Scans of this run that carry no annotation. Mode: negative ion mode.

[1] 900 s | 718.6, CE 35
(254.7,100);
(304.2,3);
(332.4,7);
(334.4,7);
(340.4,7);
(368.1,4);
(386.5,4);
(428.5,6);
(432.5,4);
(434.5,5);
(436.4,4);
(457.9,7);
(460.4,4);
(474.6,4);
(479.7,25);
(482.4,3);
(494.6,10);
(500.8,5);
(510.1,7);
(532.6,5);
(534.6,6);
(553.8,4);
(578.4,4);
(598.4,6);
(632.7,7);
(678.7,6);
(698.6,5);
(718.7,34)

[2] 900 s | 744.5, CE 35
(254.9,15);
(280.7,100);
(282.1,11);
(282.7,11);
(298.1,6);
(305.5,21);
(350.5,6);
(386.6,3);
(430.5,8);
(432.3,7);
(432.8,3);
(439.6,11);
(459.5,7);
(468.5,6);
(479.9,49);
(505.8,11);
(514.6,11);
(517.6,6);
(518.4,7);
(560.4,4);
(562.1,3);
(573.4,6);
(580.4,17);
(604.5,3);
(624.6,8);
(684.8,3);
(744.4,46)

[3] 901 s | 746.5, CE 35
(254.3,100);
(254.8,98);
(280.6,35);
(281.4,53);
(282.7,96);
(298.2,20);
(304.7,20);
(342.2,20);
(348.6,31);
(416.7,31);
(425.4,16);
(435.8,35);
(446.4,25);
(458.4,16);
(489.7,29);
(498.5,20);
(502.3,16);
(506.6,35);
(507.8,43);
(510.4,25);
(540.7,31);
(542.4,20);
(586.6,31);
(626.7,18);
(666.6,47);
(686.4,16);
(726.6,14);
(746.4,96)

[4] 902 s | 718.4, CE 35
(254.5,100);
(255.3,6);
(315.4,4);
(461.7,7);
(474.5,8);
(479.8,4);
(500.4,13);
(509.4,4);
(529.5,4);
(611.8,4);
(618.5,4);
(678.8,5);
(698.6,11);
(718.7,6)

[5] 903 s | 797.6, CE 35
(300.2,1);
(332.7,1);
(339.4,1);
(364.8,1);
(448.7,4);
(553.3,3);
(571.6,1);
(589.5,1);
(612.7,1);
(646.7,1);
(677.9,1);
(717.8,1);
(737.7,1);
(745.3,1);
(777.9,1);
(797.4,100)

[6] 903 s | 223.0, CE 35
(116.3,20);
(117.2,8);
(118.2,7);
(120.4,7);
(127.9,3);
(132.3,15);
(134.9,9);
(138.5,30);
(146.3,9);
(154.3,28);
(158.4,41);
(159.2,3);
(162.6,44);
(165.7,8);
(178.8,51);
(182.3,89);
(184.8,4);
(194.5,28);
(202.4,100);
(203.1,18)

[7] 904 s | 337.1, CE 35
(170.4,6);
(172.3,11);
(177.2,3);
(192.4,9);
(204.5,12);
(210.4,7);
(212.5,8);
(216.6,6);
(230.4,5);
(232.4,55);
(243.9,3);
(248.4,8);
(250.3,3);
(252.4,13);
(256.4,25);
(268.4,9);
(270.2,3);
(276.3,20);
(288.2,10);
(296.4,25);
(298.3,6);
(316.4,100);
(317.7,2)

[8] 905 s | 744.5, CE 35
(254.6,57);
(280.6,100);
(281.8,7);
(282.6,28);
(308.9,11);
(316.4,24);
(358.2,7);
(412.3,8);
(462.0,11);
(466.6,4);
(479.9,35);
(480.5,7);
(505.8,9);
(520.6,3);
(538.4,4);
(580.9,3);
(600.6,19);
(644.8,7);
(656.8,5);
(744.1,84);
(744.7,11)

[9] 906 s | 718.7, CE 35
(254.6,100);
(300.7,7);
(302.4,11);
(306.6,7);
(318.5,7);
(322.5,8);
(350.2,6);
(382.3,7);
(409.6,11);
(412.4,8);
(414.5,6);
(422.4,14);
(428.5,6);
(434.5,6);
(444.3,7);
(446.3,6);
(448.3,12);
(454.5,21);
(504.5,18);
(512.4,7);
(530.8,16);
(554.7,15);
(574.8,58);
(578.7,10);
(658.6,31);
(678.8,9);
(698.7,30);
(718.5,34)

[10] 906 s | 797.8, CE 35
(306.1,1);
(318.4,1);
(361.3,1);
(369.4,1);
(403.7,2);
(417.4,2);
(420.5,2);
(423.1,1);
(436.5,1);
(445.5,1);
(460.5,1);
(485.4,1);
(502.4,1);
(503.2,1);
(538.6,1);
(545.7,2);
(589.8,1);
(591.5,2);
(617.5,2);
(651.5,1);
(657.6,1);
(692.0,1);
(697.9,2);
(717.8,2);
(718.8,1);
(757.8,1);
(777.9,1);
(797.4,100)

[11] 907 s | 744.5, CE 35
(254.6,16);
(280.5,100);
(281.6,9);
(308.6,18);
(343.2,3);
(406.5,4);
(434.5,7);
(461.5,11);
(474.5,13);
(478.5,8);
(479.6,15);
(540.6,3);
(574.5,4);
(594.6,20);
(724.6,41);
(744.4,47)

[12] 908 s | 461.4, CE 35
(184.3,36);
(233.8,48);
(255.5,34);
(256.1,23);
(308.4,18);
(314.5,27);
(316.4,52);
(320.4,32);
(324.3,50);
(328.2,20);
(336.7,68);
(337.7,20);
(340.3,20);
(344.4,23);
(350.3,23);
(357.3,18);
(358.6,34);
(360.6,77);
(371.9,27);
(372.6,27);
(376.4,34);
(380.4,84);
(400.4,52);
(420.5,70);
(421.3,25);
(440.3,100);
(442.6,18);
(461.4,36)

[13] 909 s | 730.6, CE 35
(254.0,9);
(254.6,96);
(328.3,8);
(356.6,9);
(405.7,8);
(412.4,11);
(415.1,8);
(421.8,8);
(434.4,14);
(465.6,12);
(466.2,21);
(468.6,8);
(473.9,17);
(476.4,9);
(482.4,11);
(491.8,100);
(499.6,9);
(500.5,9);
(514.7,20);
(526.5,19);
(550.5,30);
(566.6,9);
(586.6,21);
(590.6,16);
(604.8,12);
(650.6,22);
(670.7,8);
(730.7,88)

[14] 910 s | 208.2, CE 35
(135.6,15);
(137.3,5);
(145.0,2);
(159.4,9);
(162.1,13);
(164.7,30);
(165.2,15);
(167.4,16);
(171.5,100);
(179.2,24);
(180.3,9);
(192.4,13);
(208.3,52)

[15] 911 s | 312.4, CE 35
(159.0,3);
(178.4,3);
(180.3,6);
(182.1,4);
(184.4,3);
(188.3,3);
(202.3,3);
(204.2,4);
(206.3,5);
(212.2,3);
(222.2,7);
(226.3,6);
(231.4,9);
(232.7,5);
(241.3,5);
(244.4,6);
(248.0,6);
(251.4,8);
(252.2,9);
(264.3,3);
(265.0,4);
(271.3,4);
(272.4,14);
(273.4,4);
(291.5,8);
(292.3,23);
(293.4,5);
(312.4,100)

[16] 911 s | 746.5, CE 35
(254.6,100);
(281.7,4);
(282.6,9);
(298.2,5);
(328.3,6);
(376.1,4);
(382.6,9);
(388.5,6);
(408.3,7);
(444.5,4);
(455.2,9);
(462.5,8);
(472.4,5);
(476.4,5);
(481.8,5);
(492.4,11);
(496.9,6);
(502.4,9);
(507.8,9);
(518.5,8);
(548.5,6);
(562.6,5);
(600.7,7);
(646.7,4);
(666.7,9);
(707.0,6);
(746.3,25);
(746.7,17)

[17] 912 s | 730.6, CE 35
(254.5,73);
(305.6,16);
(306.5,9);
(328.7,4);
(383.7,3);
(404.5,3);
(442.3,3);
(444.3,7);
(448.6,4);
(456.4,3);
(465.9,10);
(473.8,40);
(474.3,6);
(482.5,5);
(491.8,100);
(506.5,3);
(510.6,3);
(544.6,3);
(546.5,4);
(610.6,9);
(630.6,5);
(650.6,16);
(730.6,12)

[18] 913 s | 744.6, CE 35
(252.6,5);
(254.6,31);
(280.6,100);
(282.7,18);
(310.1,12);
(368.5,7);
(382.3,2);
(406.3,7);
(407.5,6);
(431.6,3);
(436.2,4);
(440.4,4);
(474.5,10);
(479.7,15);
(492.4,2);
(505.6,3);
(506.2,5);
(554.5,12);
(561.4,3);
(580.5,5);
(598.7,28);
(624.6,3);
(684.6,20);
(724.6,4);
(744.4,58)

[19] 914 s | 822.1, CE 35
(280.6,100);
(308.5,60);
(338.3,80);
(382.4,93);
(414.4,27);
(502.3,60);
(595.7,67);
(597.8,13);
(673.4,67)

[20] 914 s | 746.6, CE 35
(254.5,100);
(280.8,10);
(282.5,20);
(356.4,17);
(398.3,9);
(426.5,10);
(444.4,6);
(462.3,6);
(466.4,8);
(480.6,9);
(482.4,7);
(492.7,12);
(494.5,7);
(502.6,8);
(508.0,9);
(514.9,8);
(526.4,9);
(534.7,11);
(542.5,10);
(562.4,15);
(582.5,9);
(666.6,12);
(686.6,11);
(700.4,9);
(706.7,13);
(726.7,7);
(728.7,7);
(746.7,18)

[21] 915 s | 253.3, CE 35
(136.4,3);
(144.3,7);
(164.4,11);
(166.4,13);
(168.5,18);
(172.0,2);
(173.0,20);
(180.2,3);
(186.4,11);
(188.3,16);
(190.5,11);
(192.2,15);
(204.4,12);
(205.1,5);
(206.3,26);
(208.3,12);
(208.9,8);
(212.3,23);
(213.5,5);
(224.6,13);
(232.4,100)

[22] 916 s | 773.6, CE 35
(280.6,17);
(281.8,38);
(308.4,20);
(309.0,14);
(309.6,15);
(310.1,14);
(311.7,5);
(348.6,3);
(404.5,2);
(423.2,7);
(443.2,5);
(469.0,2);
(501.3,10);
(502.6,3);
(549.7,2);
(563.7,13);
(567.7,12);
(570.6,2);
(578.6,2);
(633.7,3);
(653.6,17);
(713.3,3);
(773.3,100)

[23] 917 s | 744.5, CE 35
(254.4,12);
(254.7,25);
(255.5,3);
(280.6,100);
(281.8,6);
(282.7,14);
(308.5,4);
(326.4,9);
(328.4,3);
(352.3,4);
(394.2,4);
(424.5,3);
(427.3,9);
(431.7,5);
(438.2,14);
(444.7,13);
(452.5,4);
(461.6,10);
(472.9,8);
(479.7,25);
(484.4,4);
(492.6,3);
(500.5,21);
(505.8,27);
(520.5,8);
(560.6,16);
(664.6,6);
(744.2,35)

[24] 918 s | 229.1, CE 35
(116.5,24);
(120.4,10);
(140.5,21);
(142.3,15);
(148.3,7);
(158.3,17);
(160.2,9);
(162.8,18);
(168.5,62);
(180.2,89);
(182.1,4);
(184.6,39);
(188.3,100);
(188.9,24);
(192.2,17);
(200.5,12);
(208.4,35)

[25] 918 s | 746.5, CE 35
(254.6,100);
(282.7,27);
(354.6,7);
(364.6,6);
(396.3,8);
(408.5,5);
(426.5,13);
(434.3,12);
(435.8,8);
(443.4,9);
(456.6,5);
(474.6,5);
(476.4,5);
(479.7,8);
(488.0,9);
(489.6,8);
(502.7,7);
(507.8,20);
(514.5,6);
(542.5,11);
(600.8,11);
(602.8,12);
(606.5,7);
(626.6,8);
(678.7,9);
(706.8,10);
(726.7,14);
(746.5,64)

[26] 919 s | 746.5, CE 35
(254.5,66);
(255.0,25);
(255.6,28);
(282.8,58);
(307.4,9);
(311.5,7);
(322.4,5);
(334.6,11);
(360.3,7);
(364.2,14);
(384.4,5);
(415.2,5);
(434.3,4);
(435.6,8);
(438.2,7);
(470.9,21);
(476.5,24);
(480.8,9);
(484.7,13);
(502.6,9);
(507.5,12);
(507.9,27);
(536.6,7);
(546.6,7);
(566.7,28);
(606.6,26);
(686.5,35);
(746.4,100)

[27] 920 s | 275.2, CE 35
(126.1,6);
(138.5,11);
(140.4,14);
(142.3,9);
(160.3,7);
(170.3,34);
(186.5,25);
(188.2,14);
(190.5,16);
(194.1,3);
(206.2,7);
(208.4,14);
(210.4,25);
(211.7,8);
(214.4,19);
(226.5,23);
(230.6,29);
(232.4,100);
(234.5,78);
(254.3,86);
(255.2,11)

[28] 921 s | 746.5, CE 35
(254.1,44);
(254.5,100);
(255.5,25);
(256.4,6);
(282.6,50);
(310.5,31);
(322.4,25);
(328.5,31);
(340.4,16);
(362.5,31);
(367.5,6);
(376.7,28);
(380.7,6);
(410.3,9);
(421.4,16);
(438.9,16);
(442.5,56);
(459.4,9);
(472.6,44);
(482.5,34);
(509.5,25);
(526.5,16);
(536.3,19);
(538.6,19);
(686.7,62)

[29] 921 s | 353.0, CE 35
(116.3,5);
(162.4,6);
(178.3,4);
(180.6,5);
(188.6,21);
(220.5,3);
(224.8,5);
(228.0,12);
(228.6,12);
(232.4,5);
(244.2,6);
(246.5,8);
(248.4,26);
(252.6,4);
(264.4,26);
(266.1,9);
(272.2,12);
(280.7,9);
(292.1,6);
(292.5,8);
(304.5,23);
(305.3,3);
(308.1,8);
(312.3,54);
(313.4,9);
(332.4,100);
(333.3,5);
(334.4,21)

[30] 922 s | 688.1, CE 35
(297.5,20);
(299.5,24);
(319.8,21);
(323.4,19);
(333.3,20);
(365.5,16);
(374.9,15);
(389.7,19);
(431.6,19);
(435.5,16);
(443.4,18);
(463.3,16);
(477.8,20);
(483.5,21);
(485.4,15);
(527.6,29);
(542.6,18);
(543.7,16);
(547.6,28);
(563.5,18);
(567.5,51);
(587.5,32);
(597.2,22);
(607.6,45);
(627.6,26);
(647.6,25);
(667.6,45);
(687.7,100)

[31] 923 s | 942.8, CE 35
(300.5,31);
(304.2,36);
(347.5,56);
(350.6,62);
(356.2,36);
(368.6,67);
(372.6,38);
(392.6,87);
(410.6,36);
(460.4,33);
(510.5,69);
(520.6,69);
(568.3,49);
(574.7,85);
(580.6,49);
(586.8,46);
(599.7,46);
(612.5,36);
(634.9,62);
(654.7,67);
(731.0,59);
(736.6,38);
(772.6,62);
(798.4,100);
(843.0,38);
(903.0,92);
(922.7,67);
(942.7,82)

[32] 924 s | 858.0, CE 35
(308.7,3);
(797.4,100);
(798.4,30)

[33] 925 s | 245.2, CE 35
(126.2,5);
(138.6,27);
(140.3,22);
(147.7,7);
(158.3,8);
(160.2,3);
(176.4,2);
(178.2,7);
(179.1,2);
(180.3,49);
(196.5,5);
(204.3,100);
(216.3,21);
(223.7,2);
(224.4,35)

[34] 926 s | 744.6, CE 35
(254.7,100);
(280.6,100);
(282.0,5);
(304.4,5);
(370.4,15);
(376.6,5);
(390.2,5);
(394.4,4);
(395.3,8);
(396.5,4);
(402.4,3);
(406.3,5);
(420.4,7);
(458.5,5);
(462.2,31);
(472.4,7);
(474.6,7);
(479.8,16);
(487.4,11);
(505.9,18);
(539.2,4);
(560.6,55);
(644.5,14);
(684.6,11);
(686.6,5);
(724.8,23);
(744.6,69)

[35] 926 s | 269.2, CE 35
(116.2,13);
(142.4,4);
(144.2,6);
(152.7,9);
(154.3,11);
(160.7,5);
(164.1,29);
(165.0,7);
(177.0,7);
(178.8,9);
(180.4,6);
(184.5,10);
(200.3,9);
(202.5,7);
(208.4,15);
(220.2,11);
(220.9,4);
(222.2,33);
(224.4,7);
(225.0,4);
(228.4,95);
(240.0,4);
(248.3,100);
(269.3,4)

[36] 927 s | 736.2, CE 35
(330.3,42);
(331.5,57);
(336.4,30);
(339.6,43);
(343.4,58);
(345.6,40);
(351.6,34);
(359.5,51);
(362.4,51);
(365.5,36);
(382.5,45);
(424.5,34);
(431.2,53);
(438.1,57);
(469.4,30);
(473.5,74);
(531.5,40);
(533.8,57);
(535.3,30);
(551.4,38);
(577.3,53);
(595.7,70);
(615.7,32);
(655.6,53);
(675.8,79);
(676.2,58);
(695.8,100);
(715.6,51)

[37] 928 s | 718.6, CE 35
(210.5,5);
(254.5,100);
(299.8,9);
(320.6,5);
(328.5,5);
(392.5,8);
(405.5,23);
(413.6,6);
(418.5,11);
(441.4,8);
(443.3,5);
(448.3,15);
(450.3,8);
(454.7,16);
(458.6,9);
(464.3,14);
(479.8,14);
(492.4,17);
(494.5,7);
(508.4,5);
(514.4,18);
(524.4,11);
(534.5,11);
(598.9,32);
(638.8,34);
(658.7,16);
(698.6,6);
(718.5,39)

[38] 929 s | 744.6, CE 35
(254.7,9);
(280.6,100);
(282.2,3);
(282.7,9);
(308.4,3);
(368.5,6);
(380.6,3);
(434.5,3);
(439.3,10);
(448.1,4);
(478.6,7);
(479.8,8);
(480.3,6);
(500.4,5);
(505.9,5);
(540.5,6);
(580.6,11);
(598.5,13);
(600.7,3);
(614.6,4);
(624.4,8);
(624.7,4);
(636.9,4);
(656.7,6);
(664.7,8);
(684.7,31);
(724.7,9);
(744.4,34)

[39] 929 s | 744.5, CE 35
(112.5,2);
(254.5,52);
(280.8,100);
(282.8,10);
(308.7,12);
(350.3,4);
(396.7,7);
(410.4,15);
(418.1,11);
(420.8,7);
(424.8,13);
(449.5,17);
(479.8,15);
(500.4,8);
(505.7,17);
(519.6,5);
(577.3,13);
(646.9,5);
(726.6,5);
(744.5,90)

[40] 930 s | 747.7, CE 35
(254.5,85);
(283.6,39);
(329.3,29);
(346.6,15);
(367.5,29);
(375.1,19);
(381.3,14);
(386.5,12);
(389.7,15);
(403.4,22);
(443.4,21);
(448.6,25);
(453.3,18);
(454.7,12);
(464.4,14);
(480.6,19);
(482.5,15);
(483.4,22);
(501.2,45);
(519.4,26);
(523.6,34);
(587.6,12);
(595.6,12);
(603.6,24);
(623.7,22);
(687.2,100);
(727.7,27);
(747.6,73)

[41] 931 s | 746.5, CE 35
(254.6,100);
(280.6,10);
(281.3,14);
(282.6,35);
(304.4,10);
(308.3,8);
(322.0,11);
(354.5,8);
(414.2,10);
(418.5,8);
(438.6,8);
(462.6,12);
(470.4,27);
(472.6,10);
(492.5,10);
(497.5,9);
(502.6,23);
(507.9,20);
(522.5,15);
(542.5,16);
(562.5,9);
(569.4,9);
(584.6,9);
(646.6,24);
(666.7,24);
(686.7,17);
(726.7,16);
(746.4,51)

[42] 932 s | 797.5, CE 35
(334.6,17);
(340.7,52);
(350.3,21);
(372.5,52);
(377.5,28);
(388.3,55);
(420.5,34);
(430.6,21);
(445.4,10);
(448.6,59);
(452.3,10);
(471.4,7);
(472.7,83);
(480.2,17);
(517.5,7);
(536.4,24);
(797.4,100)

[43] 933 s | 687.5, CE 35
(315.2,47);
(316.3,29);
(330.6,28);
(336.4,42);
(348.3,72);
(380.1,29);
(382.6,43);
(386.4,41);
(410.4,51);
(414.5,34);
(426.5,29);
(435.4,53);
(445.3,43);
(456.5,39);
(479.6,32);
(502.5,36);
(523.4,36);
(527.1,37);
(542.5,34);
(543.0,51);
(547.6,32);
(567.4,57);
(606.6,39);
(607.8,28);
(619.1,29);
(646.6,29);
(687.1,100);
(687.6,97)

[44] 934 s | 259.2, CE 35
(128.3,6);
(144.1,27);
(152.1,4);
(154.4,60);
(155.0,16);
(156.4,82);
(157.3,6);
(166.9,8);
(170.3,12);
(174.5,76);
(190.2,14);
(192.3,25);
(192.9,31);
(196.2,13);
(197.0,4);
(198.4,100);
(199.1,4);
(199.6,7);
(210.4,8);
(212.5,32);
(218.3,37);
(230.4,20);
(238.4,64);
(240.3,11)

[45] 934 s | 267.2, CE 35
(116.2,13);
(135.1,7);
(146.4,13);
(154.3,20);
(161.9,3);
(162.4,12);
(176.2,5);
(178.4,58);
(182.3,30);
(196.4,14);
(198.3,22);
(199.2,5);
(202.4,27);
(204.8,4);
(206.3,23);
(206.9,13);
(216.3,14);
(218.2,3);
(220.4,10);
(222.7,17);
(226.4,29);
(226.9,4);
(236.8,10);
(246.5,100)

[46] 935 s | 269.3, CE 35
(116.4,9);
(120.5,4);
(152.3,4);
(156.4,4);
(164.2,16);
(164.9,10);
(168.4,13);
(180.4,7);
(182.2,11);
(188.6,19);
(195.7,11);
(197.1,4);
(200.7,16);
(204.3,18);
(206.6,8);
(208.1,3);
(209.4,11);
(220.2,6);
(222.5,7);
(224.5,26);
(228.2,67);
(248.3,100);
(269.3,24)

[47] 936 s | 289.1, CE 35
(154.3,17);
(164.2,36);
(176.8,14);
(180.8,6);
(182.4,21);
(184.4,32);
(188.4,12);
(200.4,31);
(204.4,98);
(205.0,12);
(208.3,35);
(214.2,3);
(218.4,11);
(226.3,15);
(228.3,68);
(242.4,46);
(244.1,5);
(244.8,7);
(248.3,71);
(249.7,3);
(260.5,37);
(268.4,100);
(269.9,6)

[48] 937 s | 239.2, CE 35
(108.2,7);
(110.3,8);
(128.4,5);
(138.7,12);
(154.3,58);
(166.5,9);
(170.4,5);
(170.9,19);
(174.6,4);
(178.4,9);
(179.0,6);
(190.4,5);
(194.5,100);
(196.5,25);
(198.1,20);
(198.7,3);
(218.5,19);
(239.3,8)

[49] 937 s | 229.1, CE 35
(110.1,11);
(112.2,15);
(122.3,8);
(124.3,16);
(138.7,7);
(140.4,23);
(142.4,19);
(160.4,14);
(164.5,28);
(166.3,8);
(168.1,5);
(168.8,11);
(170.3,5);
(178.2,45);
(180.4,100);
(183.0,11);
(184.2,16);
(186.4,12);
(188.4,65);
(192.4,18);
(209.3,55);
(229.3,39)

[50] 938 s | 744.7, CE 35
(254.7,80);
(280.5,100);
(281.7,25);
(282.6,47);
(326.6,32);
(328.2,26);
(342.2,16);
(362.5,16);
(382.5,14);
(392.5,13);
(406.3,13);
(414.2,44);
(432.3,18);
(476.4,13);
(478.6,15);
(492.4,23);
(494.6,15);
(500.5,23);
(506.3,17);
(536.5,25);
(564.5,15);
(600.6,28);
(624.5,17);
(638.8,19);
(664.7,23);
(704.8,41);
(744.4,60);
(745.0,27)

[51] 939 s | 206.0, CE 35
(121.4,18);
(137.4,18);
(141.3,15);
(161.4,100);
(177.6,18);
(178.1,12);
(179.2,55);
(185.4,100)

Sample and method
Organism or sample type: Mus musculus
MS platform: ABI Sciex 5500 QTrap
Study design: Lipidomics of mouse embryonic lenses at E18.5 comparing Gpx4 knockout with wild type to test how GPX4 loss affects phospholipids and oxidized phospholipids. Four pooled lens samples per genotype were each acquired with three scan types.
Preparation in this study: Lens homogenized in PBS, chloroform/methanol extraction with NaCl phase separation, dried organic phase reconstituted in chloroform/methanol; reversed-phase C18 LC, negative mode on ABI Sciex 5500 QTrap (EMS with IDA, precursor scans).
Material: embryonic eye lens
Genotype: wild type
Method: EMS with IDA, negative mode, C18
Time: embryonic day 18.5
Project: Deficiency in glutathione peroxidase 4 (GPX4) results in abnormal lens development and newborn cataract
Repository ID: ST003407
